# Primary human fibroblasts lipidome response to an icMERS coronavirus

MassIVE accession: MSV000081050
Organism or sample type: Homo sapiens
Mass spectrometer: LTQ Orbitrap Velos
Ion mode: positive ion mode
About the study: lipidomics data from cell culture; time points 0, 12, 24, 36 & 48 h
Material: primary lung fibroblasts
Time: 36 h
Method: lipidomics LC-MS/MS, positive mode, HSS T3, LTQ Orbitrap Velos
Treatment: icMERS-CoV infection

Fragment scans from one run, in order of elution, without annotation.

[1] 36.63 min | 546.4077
Big peaks: m/z 473.5274, 529.5315, 528.6495
Mid-size peaks: m/z 527.9428, 537.7559, 486.5332, 501.6527
Small peaks: m/z 447.1700, 385.3358, 525.3024, 488.7895, 361.2333, 296.3435, 516.6087, 506.2447, 503.4314, 510.7233, 345.2597

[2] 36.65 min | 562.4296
Big peaks: m/z 467.1865, 544.5731, 545.5363
Mid-size peaks: m/z 503.0840, 329.0560, 475.5009, 553.5073, 477.3566, 468.2264, 197.0162, 407.1534, 290.0470, 449.3300, 312.2812, 470.7529, 501.6121, 406.1335
Small peaks: m/z 459.2198

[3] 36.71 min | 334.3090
Big peaks: m/z 317.3804, 288.7938, 202.1796
Mid-size peaks: m/z 249.9181, 123.0834, 215.1783, 95.0184, 194.1627, 275.1939, 128.9817, 218.0304, 169.0914, 152.9815
Small peaks: m/z 299.2769, 222.1174, 109.0968, 278.3477, 110.0879

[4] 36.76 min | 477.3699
Big peaks: m/z 459.4483, 460.4253
Mid-size peaks: m/z 421.3439, 417.2924
Small peaks: m/z 192.9548, 419.1640, 458.5060, 441.5322, 393.0555, 387.4186, 420.2174, 349.3311, 413.4903, 309.3600, 365.4000, 317.3522, 307.3433, 249.1133

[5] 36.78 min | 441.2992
Big peaks: m/z 423.2755, 315.2197, 424.3978, 356.2935
Mid-size peaks: m/z 385.2176, 405.4892, 283.0505, 353.3652, 383.2040, 357.3244, 354.9731, 269.1561, 346.3125, 396.4213, 397.3483, 227.0692, 217.0825, 229.2826

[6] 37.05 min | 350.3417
Big peaks: m/z 332.4140, 333.2416, 85.9789, 168.1470, 196.2477, 280.2372
Mid-size peaks: m/z 97.0694, 307.3203, 294.2791, 182.2024, 154.1834, 263.1632, 224.2397, 134.0101, 292.3265, 149.9262, 238.2851, 109.0682

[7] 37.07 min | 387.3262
Big peaks: m/z 201.1185, 369.4546
Mid-size peaks: m/z 370.4377, 219.1664
Small peaks: m/z 327.1450, 329.2272, 331.3656, 173.1284, 202.2048, 149.1749, 191.1783, 357.3259, 256.1808, 261.2712, 107.0818, 283.2137, 317.1633, 345.1338

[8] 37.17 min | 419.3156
Big peaks: m/z 275.1422, 127.0153, 293.2532
Mid-size peaks: m/z 85.0512, 261.0894, 141.1400, 71.0328, 113.0653
Small peaks: m/z 289.1166, 148.9920, 279.1365, 401.4371, 273.8560, 307.2316, 99.0800, 167.0302, 361.3954, 247.0637

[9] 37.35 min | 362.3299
Big peaks: m/z 362.3322
Small peaks: m/z 98.0977, 92.0358, 308.0564, 236.2501, 189.1229, 114.0965, 91.0608, 147.1129, 212.9433

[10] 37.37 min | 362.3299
Big peaks: m/z 356.3471, 344.3132, 175.1577, 341.3256, 176.1982, 353.8265, 189.7735, 345.0966, 166.1752, 188.1253, 319.7437, 204.1432, 266.1424, 109.0470, 271.2538, 206.2171, 330.3521, 263.7029

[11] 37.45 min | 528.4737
Big peaks: m/z 511.5139, 510.5656, 519.7393, 468.4174
Mid-size peaks: m/z 520.5860, 470.5275, 472.3800, 439.1083, 447.2017, 179.2218, 454.6985, 443.2778, 227.2454, 473.5084, 221.2656, 492.8187, 465.3711, 469.3398

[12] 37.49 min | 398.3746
Big peaks: m/z 380.3686, 338.3837, 381.3882, 299.1372
Mid-size peaks: m/z 127.9832, 366.3552, 199.1387, 353.2500, 362.3499
Small peaks: m/z 355.0604, 337.4066, 210.2428, 123.0660, 328.3976, 217.0168, 382.0013, 377.3466, 370.2657

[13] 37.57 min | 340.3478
Big peaks: m/z 323.3831, 305.3461, 322.3918
Mid-size peaks: m/z 304.3766
Small peaks: m/z 303.3457, 270.3316, 256.2644, 255.3084, 150.0980, 284.3318, 199.2353, 241.2412, 111.1259, 157.1436, 142.0764, 228.2148, 213.2455, 95.0956

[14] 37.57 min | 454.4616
Big peaks: m/z 422.4001
Mid-size peaks: m/z 436.4166, 124.1112, 379.1429, 395.2260, 149.9603, 384.1136, 394.3390
Small peaks: m/z 116.1039

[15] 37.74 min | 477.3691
Big peaks: m/z 459.4269, 460.4198
Mid-size peaks: m/z 458.6501, 417.2560, 421.3268, 102.1322, 468.8347
Small peaks: m/z 433.1543, 376.3176, 311.2996, 283.1877, 401.4535, 399.3237, 419.3347, 271.0284, 205.1431, 466.5301, 222.1967

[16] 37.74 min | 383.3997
Big peaks: m/z 109.1008, 327.0793, 365.3813, 164.9212, 241.2793, 114.0722, 341.1758, 138.8365, 136.1177

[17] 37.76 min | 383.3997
Big peaks: m/z 365.3424, 341.0888, 323.1369
Mid-size peaks: m/z 338.4206, 281.3171, 253.2394, 309.2614, 298.1867, 325.1766
Small peaks: m/z 239.2148, 342.9313, 319.9399, 263.2727, 197.1518, 295.2355, 243.0334, 324.2826, 201.1251

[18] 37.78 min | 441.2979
Big peaks: m/z 423.4756, 315.1695, 424.4213, 385.1937, 381.3959
Mid-size peaks: m/z 301.2674, 269.2990, 383.3554, 380.0654, 341.2542, 324.4008, 398.9965, 329.3616, 283.3353, 357.2715, 413.4507
Small peaks: m/z 287.3399, 422.7479

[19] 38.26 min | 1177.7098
Big peaks: m/z 886.7083, 885.7415
Mid-size peaks: m/z 884.7208
Small peaks: m/z 1159.8632, 1133.8207, 724.7118

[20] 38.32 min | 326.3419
Big peaks: m/z 308.3836, 251.0933
Mid-size peaks: m/z 266.0394, 267.1461
Small peaks: m/z 117.0583, 269.1703, 284.3115, 226.2334, 225.1281, 201.1031, 256.2987, 197.1936, 263.1051, 291.3519, 237.2175, 248.2035, 280.1832, 154.1274

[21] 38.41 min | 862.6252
Big peaks: m/z 844.7814, 520.6017
Mid-size peaks: m/z 803.7062, 785.6959
Small peaks: m/z 845.8823, 788.6474, 538.6467, 679.6065, 775.7003, 831.3610, 774.6580, 501.3702, 677.6549, 524.1265, 802.4988, 804.7976, 757.7533, 264.2893

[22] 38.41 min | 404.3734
Big peaks: m/z 151.0972, 187.0516, 109.0951, 387.3323, 294.1324, 184.1663, 240.1541

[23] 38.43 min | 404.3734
Big peaks: m/z 387.3356, 151.0123, 386.3174
Mid-size peaks: m/z 138.0530, 330.2439, 344.3543, 287.3314, 133.9751, 152.0562
Small peaks: m/z 133.0268, 329.3593, 198.0698, 368.2914, 359.2456, 341.4149, 272.3366, 318.9479, 137.0879

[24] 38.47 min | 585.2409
Big peaks: m/z 568.3279, 211.1913
Mid-size peaks: m/z 340.0769, 567.6094
Small peaks: m/z 566.4137, 500.2933, 299.2440, 525.5006, 527.4058, 137.1404, 540.8173, 331.3301, 285.2256, 311.3216, 371.3279, 419.3014, 501.5017, 445.4852

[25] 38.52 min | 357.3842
Big peaks: m/z 339.3455, 312.3266, 102.9709, 212.2348, 142.0258, 283.8647, 302.1997, 212.2638
Mid-size peaks: m/z 157.9130

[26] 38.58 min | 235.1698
Big peaks: m/z 118.1404
Mid-size peaks: m/z 217.1617, 179.1053, 193.0782
Small peaks: m/z 218.0593, 189.2094, 203.2085, 123.0497, 175.1973, 147.1268, 165.1327, 177.2237, 105.0794, 151.1098, 207.2151, 139.0762, 163.1304, 132.1249

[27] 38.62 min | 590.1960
Big peaks: m/z 573.5229, 572.5500, 571.5377
Mid-size peaks: m/z 529.7428, 530.8660, 555.4644
Small peaks: m/z 500.1146, 252.2616, 532.5204, 531.7244, 505.1480, 553.8597, 558.4531, 227.1497, 501.5309, 352.3392, 427.7510, 307.3700

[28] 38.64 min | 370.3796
Big peaks: m/z 353.3603
Mid-size peaks: m/z 268.2639, 129.0548, 111.0436, 195.0360, 277.0254, 149.0443
Small peaks: m/z 301.0585, 128.9542, 285.0096, 180.9644, 176.9351, 192.1605, 315.2646, 151.0690

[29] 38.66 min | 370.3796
Big peaks: m/z 353.3815, 259.1584
Mid-size peaks: m/z 355.2781, 147.0110, 129.0624, 268.2498, 241.1738, 283.0735
Small peaks: m/z 301.0352, 312.3448, 281.1888, 149.0869, 335.3841, 284.1290, 223.1900, 111.0683, 356.1299, 150.0122

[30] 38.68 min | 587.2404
Big peaks: m/z 570.4000, 569.6491, 211.1103
Mid-size peaks: m/z 342.0406
Small peaks: m/z 212.2286, 341.0208, 568.0524, 527.2302, 213.2436, 543.4690, 551.6979, 502.4611, 137.0913, 529.5779, 463.5183, 151.1356, 371.2977, 459.6930

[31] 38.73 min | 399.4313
Big peaks: m/z 299.2082, 255.1588
Mid-size peaks: m/z 381.4025, 199.0900, 273.2400, 129.0683
Small peaks: m/z 231.2325, 111.0806, 383.3007, 363.3015, 339.3171, 367.4246, 237.1689, 301.2074, 100.9594, 300.2442, 249.2856, 341.3114

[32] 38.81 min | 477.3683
Big peaks: m/z 459.5427, 460.4635
Small peaks: m/z 432.5249, 415.4536, 351.3171, 431.5256, 375.1835, 444.6785, 295.7421, 469.3820, 366.3362, 281.3509, 457.8058, 135.0906, 370.9785, 387.4512, 301.3756, 418.4722

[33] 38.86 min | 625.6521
Big peaks: m/z 313.3293, 312.3258, 314.3328
Small peaks: m/z 359.3530, 276.0060, 248.8617, 403.3759, 416.8088, 622.2120, 245.7747, 341.2527, 195.7975, 300.2337, 92.0209, 259.8437

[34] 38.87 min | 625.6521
Big peaks: m/z 313.3274, 314.3406, 312.3470
Small peaks: m/z 567.5917, 339.3920, 607.5977, 608.5970, 338.3069

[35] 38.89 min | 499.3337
Big peaks: m/z 443.2711
Mid-size peaks: m/z 499.3335, 387.2083

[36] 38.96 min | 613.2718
Big peaks: m/z 595.5995, 596.6673, 553.4699, 594.7582
Mid-size peaks: m/z 555.6439, 284.1939, 578.6486, 577.5337, 551.5143, 356.7125, 525.6024, 539.5118, 568.4079, 591.4739, 569.4552, 498.1803, 550.7077, 557.5071

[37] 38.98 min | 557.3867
Big peaks: m/z 539.4343, 540.4970
Mid-size peaks: m/z 549.5298, 548.4141, 501.3894, 497.2793, 495.9940, 357.2861
Small peaks: m/z 513.3583, 335.2028, 255.1714, 483.2776, 437.4291, 318.1670, 515.2847, 498.2459, 511.4869, 494.5828

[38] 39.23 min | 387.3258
Big peaks: m/z 201.0811, 370.4113
Mid-size peaks: m/z 369.3763, 331.2554
Small peaks: m/z 173.0275, 219.1753, 217.1770, 351.1261, 329.1384, 243.2011, 227.1641, 145.1133, 275.2287, 334.3233, 211.0929, 183.0753, 187.1757, 310.3347

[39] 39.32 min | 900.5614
Big peaks: m/z 815.6387, 882.3290, 783.1647
Mid-size peaks: m/z 883.7091, 715.8658, 837.6165, 882.9398, 465.4660, 286.9238, 797.5274, 840.1274, 780.8596, 813.7142, 841.2696, 777.6036, 798.5314, 810.5912, 592.6678

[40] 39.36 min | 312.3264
Big peaks: m/z 294.2315
Mid-size peaks: m/z 227.1009, 295.3599, 252.3084, 207.0727, 269.2733, 276.2613, 166.0821
Small peaks: m/z 107.0386, 125.1131, 199.2526, 284.3246, 164.0988, 236.1223, 282.1013, 213.0243, 254.3007, 132.0925

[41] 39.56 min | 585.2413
Big peaks: m/z 568.4989, 567.5427
Mid-size peaks: m/z 566.5891, 211.1663, 340.1371, 576.1677, 474.9142, 500.1812
Small peaks: m/z 453.3390, 564.6519, 511.5095, 525.3804, 574.4861, 503.5281, 445.5127, 313.3062, 544.2953, 465.5175

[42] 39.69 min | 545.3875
Big peaks: m/z 527.4580
Mid-size peaks: m/z 528.4806, 500.4700, 510.4795, 485.3969, 509.3652, 457.4596, 487.4393, 154.0640, 459.9169
Small peaks: m/z 526.7610, 177.1112, 489.2102, 279.1876, 405.8635, 530.7519, 272.2121, 499.2566

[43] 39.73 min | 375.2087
Big peaks: m/z 319.2137
Mid-size peaks: m/z 320.2078
Small peaks: m/z 359.3625, 263.2809, 175.1176, 149.1198, 358.3197, 231.2599, 189.2095, 247.2634, 317.3749, 139.1714, 315.3006, 255.2995, 109.0082, 313.2209, 261.3209, 273.2261

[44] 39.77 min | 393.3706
Big peaks: m/z 375.4086, 281.2023, 357.2984
Mid-size peaks: m/z 376.3619, 280.2534, 151.0605, 149.0310, 155.0696, 277.2711, 149.9507, 165.1506
Small peaks: m/z 239.1880, 317.3173, 279.0263, 109.1201, 141.1137, 275.3266, 113.1494

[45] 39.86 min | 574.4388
Big peaks: m/z 556.5450, 339.4045, 518.4927, 517.4428, 557.6487, 489.4565, 313.3195, 537.9255, 487.3344, 461.5484, 455.4962, 469.5642, 531.5153, 515.4752, 311.3447, 337.1784
Mid-size peaks: m/z 529.3596, 312.3527

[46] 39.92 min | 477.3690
Big peaks: m/z 459.4749, 460.4624
Mid-size peaks: m/z 432.5266, 417.4762, 441.5296, 351.3853, 421.2893
Small peaks: m/z 182.9892, 403.4029, 446.8926, 137.0653, 415.0410, 193.1479, 378.3369, 291.7710, 305.6915, 469.5342, 357.2881

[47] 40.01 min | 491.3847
Big peaks: m/z 433.5097, 431.4957, 403.4283, 445.5451, 446.7528, 417.4003, 474.4874, 463.4839, 455.4689, 447.5307, 206.9939, 483.2159, 419.3667
Mid-size peaks: m/z 335.3046, 163.1458, 270.2452, 482.1023, 385.4066

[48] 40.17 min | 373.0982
Big peaks: m/z 287.0068, 357.0674
Mid-size peaks: m/z 268.9959, 285.0092, 283.2630, 286.0100
Small peaks: m/z 283.0464, 301.0606, 284.2664, 149.0587, 267.0001, 177.0936, 333.0659, 309.3647, 203.0832, 173.9000, 235.9031, 357.3034

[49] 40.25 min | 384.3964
Big peaks: m/z 367.4113, 366.3335
Mid-size peaks: m/z 325.0433, 349.2769, 327.2599, 175.2007, 237.1215, 328.2629, 342.4010
Small peaks: m/z 205.1813, 103.0687, 129.1105, 311.3853, 83.0917, 326.1502, 201.1875, 131.0166, 299.2078

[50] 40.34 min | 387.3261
Big peaks: m/z 201.0916, 369.3356
Mid-size peaks: m/z 219.1332, 243.2709
Small peaks: m/z 173.1994, 370.1990, 147.1379, 205.1702, 275.1416, 317.3476, 332.2993, 165.1110, 159.0927, 345.3293, 327.3303, 203.2031, 301.7404, 379.3434

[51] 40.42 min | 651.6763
Big peaks: m/z 326.3416, 184.0735
Mid-size peaks: m/z 363.1726
Small peaks: m/z 185.0773, 159.0806, 354.2849, 271.0707, 164.9196, 583.7628, 240.8823, 319.7138, 398.0678, 149.1402, 145.8497

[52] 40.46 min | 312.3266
Big peaks: m/z 294.2560, 295.3089
Mid-size peaks: m/z 267.2906, 254.2437, 148.0095, 95.1081, 129.1097, 271.8955, 257.3176, 179.0676, 303.2896, 85.0132, 180.1124, 270.1092, 226.2520
Small peaks: m/z 268.9585, 168.0433, 118.8680

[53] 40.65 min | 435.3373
Big peaks: m/z 417.3827, 295.1973, 85.0864, 141.1168
Mid-size peaks: m/z 128.0313, 127.0851, 142.0987, 377.4320, 277.2208, 291.1417, 276.2764, 289.0019, 294.2471, 290.1668, 323.0189, 375.4291, 309.3225, 308.2491

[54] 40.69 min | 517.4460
Big peaks: m/z 405.3890
Mid-size peaks: m/z 363.3672, 502.5150
Small peaks: m/z 461.4302, 499.4532, 406.4611, 500.3973, 446.7011, 390.4537, 503.6060, 251.2133, 357.4061

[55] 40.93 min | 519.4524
Big peaks: m/z 407.3278, 406.3148
Mid-size peaks: m/z 501.4893, 405.3500
Small peaks: m/z 365.4246, 364.4276, 461.4286, 504.4445, 459.3856, 251.1300, 502.5910, 447.4458, 474.7395, 483.4764, 510.4382, 425.4018, 431.4974, 408.4801

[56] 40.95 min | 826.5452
Big peaks: m/z 768.7462, 739.6458, 184.1057, 641.6431, 808.8555, 463.1520, 522.3480
Mid-size peaks: m/z 741.5607, 542.0825, 767.6570, 809.7397, 612.5904, 713.0009, 801.2523, 642.9832, 818.2120, 669.6412, 644.0243

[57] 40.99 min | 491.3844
Big peaks: m/z 473.4751
Mid-size peaks: m/z 431.4479, 474.5728, 483.0260, 435.3649
Small peaks: m/z 270.2853, 415.3971, 447.4350, 455.5528, 446.4490, 463.5630, 262.3312, 368.3478, 475.4425, 221.2172, 135.1008, 465.4415, 237.2700

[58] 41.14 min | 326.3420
Big peaks: m/z 308.3411, 251.0191, 267.2290
Mid-size peaks: m/z 309.2386, 183.0501, 85.0497, 174.9997, 265.2094, 266.1873, 126.9178, 259.2032, 298.3500
Small peaks: m/z 168.1765, 269.0816, 268.1443, 194.0891, 98.9198, 226.2575

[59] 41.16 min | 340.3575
Big peaks: m/z 322.3575, 323.3831
Mid-size peaks: m/z 334.2886, 266.3339, 305.3148, 280.2511, 268.2616, 183.2113, 214.2343, 109.1354, 185.0983
Small peaks: m/z 267.3288, 189.0818, 226.2564, 168.1101, 127.1449, 281.1721, 297.0211

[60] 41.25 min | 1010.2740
Big peaks: m/z 636.3394, 654.4000
Mid-size peaks: m/z 653.7896, 340.0400, 993.3165
Small peaks: m/z 925.8575, 992.2167, 841.4766, 608.2308, 976.3594, 655.3284, 684.6427, 625.6732, 867.6323, 950.0732, 890.7626, 872.9712, 681.9100

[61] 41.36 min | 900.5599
Big peaks: m/z 882.7564, 815.6293, 456.5024, 842.7547, 715.8095, 837.9718, 841.5923, 822.8683, 843.5607
Mid-size peaks: m/z 856.3496, 780.6973, 287.0287, 184.0282, 778.7103, 738.6176, 797.6612, 865.6716, 866.6459

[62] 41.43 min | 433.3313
Big peaks: m/z 289.0672, 141.0426, 275.0913, 126.9991, 85.0628, 307.1680, 293.1599
Mid-size peaks: m/z 99.0572, 148.9468
Small peaks: m/z 415.4832, 166.9469, 273.9720, 287.2632, 321.0930, 322.9676

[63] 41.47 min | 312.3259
Big peaks: m/z 294.1903, 295.2726
Mid-size peaks: m/z 117.9969, 284.3412, 154.1244, 252.1867, 135.9536, 249.0692, 134.9861, 239.1279, 111.1458
Small peaks: m/z 195.1869, 140.1777, 213.1441, 200.2002, 160.9956, 254.8167, 171.1042

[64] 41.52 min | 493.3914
Big peaks: m/z 475.4712, 349.2448
Mid-size peaks: m/z 476.5158, 433.4505, 457.4661, 448.5184
Small peaks: m/z 435.3365, 447.4753, 350.3875, 451.5006, 193.0650, 485.4382, 327.2450, 450.5115, 118.0959, 347.1927, 429.1814, 289.3619

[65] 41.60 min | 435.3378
Big peaks: m/z 417.4835, 141.0759, 291.1646, 377.4501, 277.1501, 127.0385, 85.0780, 276.1696, 290.2056, 142.1149, 289.3116, 309.2269, 99.1280, 128.1375, 294.2078
Mid-size peaks: m/z 275.2263, 308.1982, 86.0552

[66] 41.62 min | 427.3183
Big peaks: m/z 269.1891, 307.3065, 217.1089
Mid-size peaks: m/z 287.2854, 203.1767, 410.4694, 315.3559, 129.0685, 185.0710
Small peaks: m/z 371.2949, 369.4033, 391.3723, 269.8431, 367.3725, 85.1061, 245.2213, 111.0304, 201.2507

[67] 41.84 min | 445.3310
Big peaks: m/z 429.0940, 307.2084, 138.9807, 427.4904
Mid-size peaks: m/z 141.1068, 305.2901, 289.1136, 436.9715
Small peaks: m/z 287.0796, 148.9826, 167.1164, 387.2662, 82.9982, 85.1075, 404.1797, 409.3812, 335.2879, 410.3643

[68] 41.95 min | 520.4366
Big peaks: m/z 503.3928, 502.4531
Small peaks: m/z 461.4676, 406.2859, 446.2857, 488.6830, 475.5329, 405.0512, 474.5403, 463.5451, 431.1987, 386.3523, 425.1859, 467.3959, 504.1735, 478.2431, 511.5677, 341.3119

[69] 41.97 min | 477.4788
Big peaks: m/z 459.4078, 460.4106
Mid-size peaks: m/z 419.4018, 417.3705, 441.3395
Small peaks: m/z 421.3659, 468.8236, 415.2779, 469.4682, 433.3068, 150.0336, 238.9382, 395.3584, 307.3269, 436.4510, 431.3848, 228.2205, 418.3822

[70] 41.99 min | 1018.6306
Big peaks: m/z 856.6856, 857.7269
Small peaks: m/z 958.9592, 527.2386, 509.3234, 879.6081, 287.1040, 955.5841, 867.5916, 442.0766

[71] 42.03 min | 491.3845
Big peaks: m/z 474.4380, 483.1422, 455.7108, 433.4020, 446.4246, 334.3011, 449.1841
Mid-size peaks: m/z 472.6623, 417.4994, 270.2508, 434.2347, 445.7015, 299.1100, 365.2900, 307.3475, 185.1174, 416.4077, 441.4666

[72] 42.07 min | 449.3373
Big peaks: m/z 431.4488
Mid-size peaks: m/z 123.0188, 109.0644, 391.4608, 389.2000, 193.1089, 393.2937
Small peaks: m/z 137.0936, 432.9288, 151.1339, 308.7647, 207.2501, 165.0755, 403.4366, 376.4057, 179.1656, 110.9948, 267.2061

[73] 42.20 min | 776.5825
Big peaks: m/z 183.9824
Mid-size peaks: m/z 591.6321, 758.7057
Small peaks: m/z 689.4411, 759.5635, 758.0230, 512.5646, 717.6589, 661.7811, 718.7679, 392.2816, 519.7738, 536.7571, 390.3875

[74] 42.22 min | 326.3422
Big peaks: m/z 251.0235, 308.3770, 309.3461
Mid-size peaks: m/z 175.0246, 281.2442, 193.1789, 183.0520, 242.2472, 267.2533
Small peaks: m/z 132.0401, 299.3221, 268.3018, 158.0946, 317.8816, 291.3431, 270.2592, 307.3059, 71.0917
